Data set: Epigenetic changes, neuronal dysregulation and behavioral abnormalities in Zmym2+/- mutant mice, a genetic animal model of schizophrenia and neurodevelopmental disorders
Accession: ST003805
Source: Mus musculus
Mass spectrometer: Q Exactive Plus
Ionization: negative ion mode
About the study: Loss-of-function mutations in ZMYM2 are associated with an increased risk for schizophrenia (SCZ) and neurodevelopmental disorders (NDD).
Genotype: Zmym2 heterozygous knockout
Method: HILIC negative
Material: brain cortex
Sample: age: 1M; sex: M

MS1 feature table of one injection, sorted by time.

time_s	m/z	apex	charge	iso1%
551	136.937	1.7e5	-	-
551	96.960	1.4e5	-	-
552	122.976	5.6e5	-	-
552	88.988	1.8e5	-	-
552	133.014	1.1e5	-	-
552	76.970	1.2e6	-	-
552	121.030	1.8e5	-	-
552	172.951	1.4e5	-	-
552	154.942	1.1e5	-	-
552	96.960	1.4e5	-	-
553	136.937	1.5e5	-	-
554	96.976	2.0e5	-	-
554	78.959	5.2e5	-	-
554	96.970	3.1e5	-	-
554	99.009	1.1e5	-	-
555	89.024	1.1e6	-	-
555	140.986	1.1e5	-	-
556	96.976	2.3e5	-	-
556	78.959	4.8e5	-	-
556	130.087	1.8e5	-	-
556	96.970	3.2e5	-	-
556	136.937	1.5e5	-	-
557	78.959	4.3e5	-	-
557	121.030	1.7e5	-	-
557	154.941	1.1e5	-	-
558	122.976	5.7e5	-	-
558	99.009	1.2e5	-	-
558	96.960	1.5e5	-	-
559	96.976	2.4e5	-	-
559	96.960	1.5e5	-	-
560	76.970	1.2e6	-	-
561	136.937	1.6e5	-	-
561	122.976	5.7e5	-	-
561	140.986	1.2e5	-	-
562	96.970	3.3e5	-	-
562	96.960	1.6e5	-	-
562	136.937	1.5e5	-	-
562	76.970	1.3e6	-	-
563	96.970	3.1e5	-	-
563	96.976	2.2e5	-	-
563	130.087	1.8e5	-	-
563	172.950	1.4e5	-	-
563	89.024	1.3e6	-	-
564	78.959	4.3e5	-	-
565	122.976	5.8e5	-	-
566	121.030	1.6e5	-	-
566	174.993	1.4e5	-	-
566	78.959	4.6e5	-	-
567	96.976	1.9e5	-	-
567	136.937	1.8e5	-	-
567	96.970	2.9e5	-	-
568	154.941	1.1e5	-	-
568	122.976	5.3e5	-	-
569	96.976	2.2e5	-	-
569	76.970	1.3e6	-	-
569	122.976	5.0e5	-	-
570	96.960	1.6e5	-	-
570	172.951	1.4e5	-	-
570	154.941	1.1e5	-	-
570	89.024	1.2e6	-	-
570	130.087	2.1e5	1	8
570	96.976	2.0e5	-	-
571	76.970	1.3e6	-	-
571	121.030	1.7e5	-	-
571	122.976	5.1e5	-	-
572	96.970	2.8e5	-	-
572	426.023	1.1e5	-	-
573	96.960	1.7e5	-	-
573	172.950	1.4e5	-	-
575	96.960	1.8e5	-	-
575	96.970	2.6e5	-	-
575	154.942	1.2e5	-	-
576	140.986	1.4e5	-	-
576	154.942	1.2e5	-	-
577	96.970	2.5e5	-	-
577	96.976	2.1e5	-	-
579	122.976	5.8e5	1	4
579	96.970	2.9e5	-	-
579	136.937	2.0e5	-	-
579	96.960	1.9e5	-	-
580	140.986	1.5e5	-	-
582	122.976	5.4e5	-	-
582	286.057	1.4e5	-	-
582	118.993	1.6e5	-	-
582	399.011	2.6e5	-	-
582	96.976	1.9e5	-	-
583	96.960	2.1e5	-	-
584	369.000	2.9e5	1	10
585	96.970	3.4e5	-	-
585	96.977	1.6e5	-	-
585	130.087	1.7e5	-	-
586	96.970	3.1e5	-	-
586	96.960	1.9e5	-	-
586	76.970	1.3e6	-	-
586	78.959	3.6e5	-	-
586	130.087	1.5e5	-	-
587	88.988	3.7e5	-	-
587	136.937	1.9e5	-	-
587	140.986	1.6e5	-	-
587	154.942	1.3e5	-	-
587	122.976	5.1e5	-	-
587	96.970	3.6e5	-	-
587	172.950	1.5e5	-	-
587	128.035	1.2e5	-	-
588	130.087	1.6e5	-	-
588	121.030	1.6e5	-	-
588	240.052	1.4e6	1	11
588	320.063	7.8e5	1	12
588	96.960	2.2e5	-	-
588	110.025	1.5e5	-	-
588	284.042	1.2e5	-	-
589	122.976	5.5e5	-	-
589	78.959	3.8e5	-	-
589	360.971	1.5e5	1	8
589	96.970	3.9e5	-	-
589	376.945	1.4e5	-	-
591	89.024	1.1e6	-	-
591	96.960	2.2e5	-	-
591	136.937	2.1e5	-	-
591	96.976	1.9e5	-	-
592	172.991	3.0e5	-	-
592	136.937	1.9e5	-	-
592	154.941	1.3e5	-	-
593	96.960	2.1e5	-	-
593	130.087	1.5e5	-	-
593	172.951	1.5e5	-	-
593	306.077	1.9e5	-	-
593	122.976	5.9e5	-	-
593	96.976	1.8e5	-	-
594	76.970	1.3e6	-	-
594	136.937	2.0e5	-	-
596	76.970	1.4e6	-	-
596	89.024	1.2e6	-	-
596	130.087	1.5e5	-	-
597	130.087	1.7e5	-	-
598	122.976	5.9e5	-	-
598	78.959	3.0e5	-	-
598	73.030	2.9e5	-	-
598	96.970	2.2e5	-	-
598	96.960	2.1e5	-	-
599	136.937	2.2e5	-	-
600	96.977	1.6e5	-	-
600	96.960	2.2e5	-	-
601	76.970	1.3e6	-	-
601	78.959	2.8e5	-	-
601	96.970	2.3e5	-	-
601	121.030	1.5e5	-	-
603	130.087	1.6e5	-	-
603	96.960	2.1e5	-	-
603	122.976	5.5e5	-	-
603	89.024	1.2e6	-	-
603	96.970	2.2e5	-	-
604	76.970	1.4e6	-	-
604	96.960	1.9e5	-	-
605	78.959	2.5e5	-	-
606	122.976	5.3e5	-	-
606	136.937	2.1e5	-	-
607	121.030	1.3e5	-	-
607	96.960	2.5e5	-	-
607	172.950	1.7e5	-	-
608	89.024	1.2e6	-	-
608	154.941	1.4e5	-	-
609	122.976	5.2e5	1	4
609	78.959	2.8e5	-	-
609	76.970	1.2e6	-	-
609	172.991	3.2e5	-	-
609	122.976	5.3e5	-	-
610	96.970	2.2e5	1	7
610	172.964	1.6e5	-	-
610	155.002	1.5e5	-	-
610	78.959	2.9e5	-	-
610	121.030	1.5e5	-	-
611	96.970	2.0e5	1	8
611	76.970	1.3e6	-	-
611	89.024	1.2e6	-	-
611	130.087	1.8e5	-	-
611	172.951	1.5e5	-	-
611	121.030	1.4e5	1	11
612	122.976	5.8e5	-	-
612	154.954	1.2e5	-	-
612	122.976	6.0e5	-	-
612	172.950	1.6e5	-	-
613	96.976	2.0e5	-	-
614	96.970	2.0e5	-	-
614	96.960	2.5e5	-	-
615	78.959	2.5e5	-	-
615	71.014	1.2e5	-	-
616	136.937	2.2e5	-	-
616	122.976	5.6e5	-	-
616	96.970	2.0e5	-	-
617	78.959	2.7e5	-	-
617	154.942	1.5e5	-	-
618	122.976	5.0e5	-	-
618	73.030	2.8e5	-	-
619	122.976	5.2e5	-	-
619	78.959	2.7e5	-	-
619	96.960	2.4e5	-	-
619	96.970	2.0e5	-	-
619	130.087	1.6e5	-	-
620	76.970	1.3e6	-	-
620	96.977	1.6e5	-	-
620	122.976	5.4e5	-	-
620	96.970	1.9e5	1	6
620	174.947	1.1e5	-	-
621	89.024	1.2e6	-	-
621	78.959	2.3e5	-	-
622	136.937	2.3e5	-	-
622	96.960	2.5e5	-	-
622	96.970	2.0e5	1	7
623	140.986	1.9e5	-	-
624	76.970	1.3e6	-	-
625	122.976	5.2e5	-	-
625	96.970	1.9e5	-	-
625	76.970	1.3e6	-	-
625	96.960	2.6e5	-	-
626	78.959	2.5e5	-	-
626	76.970	1.4e6	-	-
626	130.087	1.6e5	1	11
626	122.976	4.3e5	-	-
628	96.970	1.8e5	-	-
628	96.960	2.4e5	-	-
628	122.976	5.0e5	1	3
628	154.941	1.4e5	-	-
628	136.937	2.2e5	-	-
629	96.960	2.5e5	-	-
629	76.970	1.3e6	-	-
630	73.030	2.6e5	-	-
630	136.937	2.2e5	-	-
630	96.970	1.7e5	-	-
631	76.970	1.3e6	-	-
632	73.030	2.5e5	-	-
632	76.970	1.3e6	-	-
633	121.030	1.4e5	-	-
633	76.970	1.3e6	-	-
633	122.976	5.2e5	-	-
634	154.942	1.4e5	-	-
634	172.950	1.9e5	-	-
634	130.087	1.6e5	1	9
634	136.937	2.0e5	-	-
634	96.970	1.9e5	-	-
635	73.030	2.3e5	-	-
635	78.959	2.4e5	-	-
636	136.937	2.1e5	-	-
637	154.942	1.5e5	-	-
637	96.960	2.7e5	-	-
637	76.970	1.1e6	-	-
637	122.976	4.9e5	-	-
637	172.964	2.0e5	-	-
637	154.942	1.5e5	-	-
637	121.030	1.3e5	-	-
638	73.030	2.3e5	-	-
638	172.951	1.9e5	-	-
638	136.937	2.3e5	-	-
639	76.970	1.4e6	-	-
639	73.030	2.6e5	-	-
639	122.976	4.7e5	-	-
639	78.959	2.1e5	-	-
640	96.960	2.9e5	-	-
641	78.959	2.2e5	-	-
641	96.970	1.8e5	-	-
642	136.937	2.6e5	-	-
642	94.981	1.3e6	-	-
642	140.986	2.3e5	-	-
642	122.976	4.6e5	-	-
642	96.960	2.9e5	-	-
642	78.959	2.2e5	-	-
642	154.941	1.4e5	-	-
643	130.087	1.7e5	-	-
643	154.942	1.3e5	-	-
645	76.970	1.3e6	-	-
646	175.955	1.1e5	-	-
646	96.970	1.7e5	-	-
646	154.941	1.6e5	-	-
647	94.981	1.4e6	-	-
647	122.976	5.0e5	-	-
647	78.959	2.3e5	-	-
648	76.970	1.2e6	-	-
648	96.970	1.7e5	1	9
648	154.954	1.4e5	-	-
648	174.947	1.1e5	-	-
648	96.960	3.0e5	-	-
648	136.937	2.5e5	-	-
649	122.976	5.0e5	-	-
649	154.942	1.5e5	-	-
649	94.981	1.4e6	-	-
650	172.950	2.0e5	-	-
651	76.970	1.3e6	-	-
651	89.024	1.3e6	-	-
651	78.959	2.1e5	-	-
652	96.960	3.0e5	-	-
652	73.030	2.6e5	-	-
652	122.976	5.1e5	-	-
652	136.937	2.5e5	-	-
652	78.959	2.3e5	-	-
653	94.981	1.3e6	-	-
653	121.030	1.2e5	-	-
653	96.960	3.0e5	-	-
653	73.030	2.5e5	1	7
654	76.970	1.3e6	-	-
654	130.087	1.5e5	-	-
656	172.952	1.7e5	-	-
656	154.941	1.5e5	-	-
656	73.030	2.3e5	-	-
657	94.981	1.3e6	-	-
658	172.951	1.9e5	-	-
658	96.970	1.8e5	-	-
658	154.942	1.5e5	-	-
658	96.960	3.0e5	-	-
660	136.937	2.6e5	-	-
660	155.002	1.4e5	-	-
660	122.976	5.0e5	-	-
661	73.030	2.7e5	-	-
661	535.085	1.7e5	-	-
661	136.991	1.2e5	-	-
661	121.030	1.3e5	-	-
661	122.976	4.4e5	-	-
662	96.960	3.2e5	-	-
662	78.959	2.1e5	-	-
662	172.951	1.9e5	-	-
662	154.942	1.5e5	-	-
663	96.970	1.5e5	-	-
664	172.951	1.8e5	-	-
665	73.030	2.4e5	-	-
666	73.030	2.5e5	-	-
666	96.960	2.6e5	-	-
666	78.959	2.0e5	-	-
666	172.950	1.8e5	-	-
666	154.941	1.6e5	-	-
668	122.976	4.6e5	-	-
669	96.960	3.2e5	-	-
669	96.970	1.8e5	-	-
669	258.921	3.6e5	-	-
669	172.951	1.9e5	-	-
670	155.002	1.3e5	-	-
670	154.942	1.5e5	-	-
670	198.955	1.4e5	-	-
671	73.030	2.1e5	-	-
671	172.951	1.8e5	-	-
672	76.970	1.3e6	-	-
673	96.960	3.2e5	-	-
673	78.959	2.4e5	-	-
673	73.030	2.2e5	-	-
674	505.989	1.9e5	-	-
674	89.024	1.1e6	-	-
674	155.002	1.4e5	-	-
675	122.976	3.9e5	-	-
675	172.951	1.8e5	-	-
675	88.988	3.9e5	-	-
676	136.937	2.5e5	-	-
676	96.970	1.8e5	-	-
677	73.029	2.2e5	-	-
678	76.970	1.2e6	-	-
678	73.030	1.9e5	-	-
678	130.087	1.6e5	-	-
678	154.941	1.5e5	-	-
678	154.942	1.5e5	-	-
679	89.024	1.2e6	-	-
680	94.981	1.2e6	-	-
680	122.976	4.1e5	1	4
680	96.970	1.7e5	-	-
682	94.981	1.3e6	-	-
682	122.976	3.5e5	-	-
684	122.976	4.1e5	-	-
684	96.960	3.4e5	-	-
684	78.959	2.0e5	-	-
684	154.941	1.7e5	-	-
684	96.970	1.7e5	-	-
684	338.896	1.6e5	-	-
684	172.951	2.1e5	-	-
684	73.030	2.2e5	-	-
686	172.951	2.0e5	-	-
686	130.087	1.6e5	-	-
686	76.970	1.3e6	-	-
687	76.970	1.3e6	-	-
688	172.952	1.7e5	-	-
688	172.950	2.0e5	-	-
689	136.937	2.7e5	-	-
690	122.976	4.0e5	-	-
690	73.030	2.1e5	-	-
692	78.959	2.0e5	-	-
693	96.970	1.7e5	-	-
696	76.970	1.3e6	-	-
697	122.976	4.1e5	-	-
697	96.960	3.5e5	-	-
697	78.959	2.0e5	-	-
698	130.087	1.5e5	-	-
700	136.937	2.8e5	-	-
700	336.899	1.1e6	1	23
700	122.976	4.4e5	-	-
700	140.986	2.8e5	-	-
700	96.970	1.6e5	-	-
700	116.035	1.2e5	-	-
700	335.903	3.0e5	-	-
700	474.843	2.3e5	-	-
700	73.030	2.1e5	-	-
701	396.866	4.4e5	1	36
701	136.937	2.7e5	-	-
702	172.966	2.1e5	-	-
702	73.030	2.0e5	-	-
702	154.954	1.5e5	-	-
